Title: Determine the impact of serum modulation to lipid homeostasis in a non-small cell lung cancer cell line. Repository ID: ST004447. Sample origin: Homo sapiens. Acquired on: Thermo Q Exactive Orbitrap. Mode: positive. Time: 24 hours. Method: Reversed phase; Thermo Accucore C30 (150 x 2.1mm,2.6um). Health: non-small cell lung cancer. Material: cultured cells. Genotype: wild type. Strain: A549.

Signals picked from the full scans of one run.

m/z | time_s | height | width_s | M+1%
741.574 | 1007 | 2.5e6 | 24 | -
742.578 | 1007 | 2.0e6 | 26 | -
755.621 | 1007 | 1.3e6 | 21 | 44
689.559 | 1012 | 6.0e6 | 8 | 42
692.522 | 1016 | 1.8e6 | 9 | 35
780.553 | 1022 | 3.2e6 | 9 | 45
536.165 | 1022 | 2.9e6 | 19 | 42
783.563 | 1022 | 2.8e6 | 9 | 40
795.603 | 1022 | 1.8e6 | 9 | 42
793.597 | 1022 | 1.5e6 | 9 | -
721.548 | 1024 | 2.3e6 | 19 | 33
693.600 | 1025 | 2.2e6 | 5 | 35
715.582 | 1026 | 1.0e6 | 6 | 41
998.289 | 1026 | 1.9e6 | 8 | 95
664.527 | 1030 | 1.3e6 | 11 | -
723.569 | 1032 | 1.1e7 | 10 | 43
808.570 | 1032 | 2.2e6 | 10 | -
718.538 | 1033 | 3.7e6 | 21 | 37
764.522 | 1036 | 1.5e6 | 6 | 40
730.537 | 1041 | 5.1e6 | 9 | 41
747.563 | 1041 | 2.8e6 | 20 | 38
239.106 | 1041 | 1.8e6 | 176 | -
759.562 | 1041 | 4.2e6 | 11 | 40
744.553 | 1041 | 2.7e6 | 21 | 43
681.522 | 1041 | 1.5e6 | 6 | 37
771.602 | 1041 | 1.4e6 | 12 | 50
769.596 | 1041 | 1.1e6 | 13 | 70
756.552 | 1042 | 4.0e6 | 11 | 44
690.543 | 1042 | 1.2e6 | 17 | 41
733.581 | 1043 | 1.1e6 | 7 | 45
717.619 | 1044 | 1.8e7 | 7 | 30
725.555 | 1044 | 1.7e7 | 7 | 39
817.604 | 1044 | 4.2e6 | 9 | 73
723.638 | 1044 | 3.1e6 | 7 | 49
825.630 | 1044 | 2.4e6 | 8 | 27
816.601 | 1044 | 2.2e6 | 9 | -
815.597 | 1044 | 2.2e6 | 8 | -
735.588 | 1044 | 1.6e6 | 7 | 42
741.528 | 1044 | 1.2e6 | 6 | 40
773.577 | 1044 | 1.2e6 | 13 | 48
739.600 | 1044 | 1.2e6 | 7 | 39
703.574 | 1044 | 2.3e8 | 7 | 44
713.606 | 1044 | 2.2e7 | 7 | 42
711.600 | 1044 | 1.5e7 | 7 | 46
806.567 | 1044 | 1.3e7 | 7 | 49
809.577 | 1044 | 9.7e6 | 10 | 44
709.593 | 1044 | 8.3e6 | 7 | 48
821.617 | 1044 | 7.5e6 | 9 | 47
819.611 | 1044 | 6.4e6 | 9 | 62
707.585 | 1044 | 4.7e6 | 7 | 42
725.645 | 1044 | 3.8e6 | 6 | 43
729.658 | 1044 | 3.0e6 | 7 | 31
721.632 | 1044 | 2.6e6 | 7 | 50
814.593 | 1044 | 1.0e6 | 9 | -
847.633 | 1046 | 1.1e6 | 10 | -
727.606 | 1047 | 2.3e7 | 8 | 61
706.537 | 1047 | 5.3e7 | 9 | 42
719.580 | 1047 | 3.2e7 | 9 | 65
717.574 | 1047 | 2.7e7 | 9 | -
729.613 | 1047 | 2.6e7 | 9 | 54
723.593 | 1047 | 2.6e7 | 9 | 50
718.577 | 1047 | 2.5e7 | 9 | -
709.547 | 1047 | 2.2e7 | 9 | 55
716.570 | 1047 | 2.2e7 | 9 | -
733.626 | 1047 | 2.1e7 | 8 | 32
715.567 | 1047 | 1.7e7 | 8 | -
714.563 | 1047 | 1.4e7 | 9 | -
835.593 | 1047 | 1.0e7 | 10 | 52
712.557 | 1047 | 9.7e6 | 8 | -
713.560 | 1047 | 9.4e6 | 8 | -
832.582 | 1047 | 5.9e6 | 10 | 51
737.639 | 1047 | 4.7e6 | 8 | -
728.518 | 1047 | 2.0e6 | 9 | 43
741.561 | 1047 | 1.2e6 | 6 | 56
751.595 | 1047 | 1.2e6 | 6 | 49
849.639 | 1048 | 1.1e6 | 11 | 58
757.572 | 1049 | 1.5e6 | 6 | -
764.555 | 1050 | 1.9e6 | 7 | 36
543.546 | 1051 | 7.7e6 | 6 | 34
565.528 | 1051 | 1.4e6 | 6 | 38
525.536 | 1052 | 5.0e6 | 6 | 37
767.577 | 1053 | 2.5e6 | 18 | 60
738.645 | 1053 | 6.5e6 | 7 | 46
771.591 | 1053 | 1.8e6 | 15 | -
765.570 | 1053 | 1.4e6 | 10 | -
777.611 | 1053 | 1.1e6 | 19 | 58
790.571 | 1053 | 1.0e6 | 8 | 54
745.596 | 1054 | 8.0e7 | 16 | 63
741.582 | 1054 | 3.6e7 | 16 | -
761.648 | 1054 | 2.8e7 | 17 | 29
740.579 | 1054 | 2.5e7 | 18 | -
739.576 | 1054 | 1.9e7 | 16 | -
765.661 | 1054 | 5.6e6 | 18 | 15
773.597 | 1054 | 1.2e6 | 4 | 40
735.562 | 1054 | 1.0e8 | 16 | 46
743.589 | 1054 | 5.9e7 | 17 | -
744.592 | 1054 | 5.1e7 | 18 | -
742.586 | 1054 | 3.9e7 | 18 | -
757.635 | 1054 | 3.8e7 | 17 | 46
755.629 | 1054 | 3.2e7 | 17 | 59
